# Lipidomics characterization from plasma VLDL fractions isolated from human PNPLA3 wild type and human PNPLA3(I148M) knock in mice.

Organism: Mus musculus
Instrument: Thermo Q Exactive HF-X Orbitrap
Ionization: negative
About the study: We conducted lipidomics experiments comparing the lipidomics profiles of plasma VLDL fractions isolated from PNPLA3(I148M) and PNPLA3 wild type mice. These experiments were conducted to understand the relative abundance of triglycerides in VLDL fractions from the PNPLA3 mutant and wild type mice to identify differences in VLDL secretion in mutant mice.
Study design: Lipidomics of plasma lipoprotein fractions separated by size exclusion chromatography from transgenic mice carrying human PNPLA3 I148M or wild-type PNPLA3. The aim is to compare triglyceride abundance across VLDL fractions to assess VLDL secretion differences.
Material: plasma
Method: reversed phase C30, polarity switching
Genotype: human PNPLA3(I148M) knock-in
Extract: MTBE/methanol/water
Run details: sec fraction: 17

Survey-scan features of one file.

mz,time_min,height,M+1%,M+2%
344.0911,14.39,6.1e4,-,-
443.1514,14.41,8.6e4,-,-
534.9317,14.41,7.2e4,-,-
224.9596,14.42,1.2e5,-,-
304.9145,14.42,1.2e5,-,-
249.1183,14.42,1.0e5,-,-
582.9092,14.42,8.7e4,-,-
413.0908,14.42,6.0e4,-,-
325.1846,14.44,1.0e5,-,-
317.0967,14.44,9.5e4,-,-
1044.8578,14.45,1.4e5,72,-
659.4674,14.45,6.4e4,-,-
249.0094,14.47,1.4e5,-,-
249.2140,14.47,1.3e5,-,-
1110.8808,14.47,9.1e4,-,-
386.1298,14.47,8.2e4,-,-
329.1587,14.47,7.5e4,-,-
236.1058,14.47,6.0e4,-,-
313.0469,14.47,5.7e4,-,-
355.0874,14.48,8.1e4,-,-
301.1151,14.48,5.7e4,-,-
212.9650,14.50,7.3e4,-,-
342.0536,14.50,7.0e4,-,-
484.9550,14.51,1.1e5,-,-
640.8105,14.51,9.1e4,-,-
357.1531,14.51,7.4e4,-,-
508.8935,14.51,5.4e4,-,-
396.8917,14.52,8.2e4,-,-
239.9028,14.52,7.5e4,-,-
358.0869,14.52,7.3e4,-,-
582.8830,14.52,5.4e4,-,-
536.8641,14.54,9.6e4,-,-
701.5850,14.54,6.3e4,-,-
472.9363,14.54,6.1e4,-,-
415.9248,14.54,5.5e4,-,-
300.0817,14.55,7.9e4,-,-
219.0983,14.55,5.4e4,-,-
562.8748,14.57,2.0e5,-,-
314.9094,14.57,9.2e4,-,-
770.9607,14.57,7.4e4,-,-
203.0601,14.57,6.0e4,-,-
527.4673,14.57,5.5e4,-,-
511.7929,14.58,1.6e5,-,-
225.8971,14.58,8.8e4,-,-
362.9416,14.58,8.1e4,-,-
758.9424,14.58,6.6e4,-,-
227.0285,14.60,5.5e4,-,-
766.5412,14.63,1.7e5,72,-
249.9639,14.63,1.6e5,-,-
248.9372,14.63,1.2e5,-,-
425.4006,14.63,1.1e5,-,-
287.0696,14.66,1.0e5,-,-
280.0901,14.67,9.6e4,-,-
658.8199,14.67,5.8e4,-,-
285.9093,14.69,9.9e4,-,-
840.9454,14.70,9.4e4,-,-
232.9320,14.70,8.5e4,-,-
342.0535,14.72,5.3e4,-,-
355.0873,14.74,1.0e5,-,-
231.1103,14.74,6.7e4,-,-
772.9577,14.74,6.5e4,-,-
219.0984,14.74,6.4e4,-,-
458.8948,14.74,5.8e4,-,-
224.9631,14.76,1.5e5,-,-
642.8075,14.76,7.9e4,-,-
735.5829,14.79,8.9e4,-,-
414.1249,14.79,7.0e4,-,-
315.0820,14.79,6.4e4,-,-
301.5251,14.79,5.5e4,-,-
290.1196,14.80,8.2e4,-,-
634.8813,14.80,6.8e4,-,-
616.8704,14.80,5.3e4,-,-
216.1179,14.82,7.0e4,-,-
719.5879,14.82,5.4e4,-,-
640.8101,14.83,8.2e4,-,-
329.1586,14.83,8.0e4,-,-
514.9218,14.83,5.2e4,-,-
357.1530,14.85,7.3e4,-,-
731.6232,14.85,7.2e4,-,-
742.5407,14.86,1.5e5,-,-
248.8302,14.86,9.8e4,-,-
590.8983,14.86,8.5e4,-,-
372.1273,14.86,7.5e4,-,-
218.0781,14.86,7.2e4,-,-
472.9360,14.86,6.8e4,-,-
1017.8361,14.86,5.0e4,-,-
249.9640,14.88,1.2e5,-,-
376.0681,14.89,4.9e4,-,-
550.8807,14.91,7.3e4,-,-
652.8293,14.92,7.7e4,-,-
278.1111,14.92,6.9e4,-,-
414.1245,14.94,6.6e4,-,-
287.0695,14.94,5.7e4,-,-
357.1158,14.97,8.9e4,-,-
582.8815,14.98,1.0e5,-,-
403.0932,14.98,8.4e4,-,-
640.8104,14.98,7.2e4,-,-
688.9576,14.98,7.2e4,-,-
814.6021,15.00,9.5e4,-,-
249.1180,15.00,9.3e4,-,-
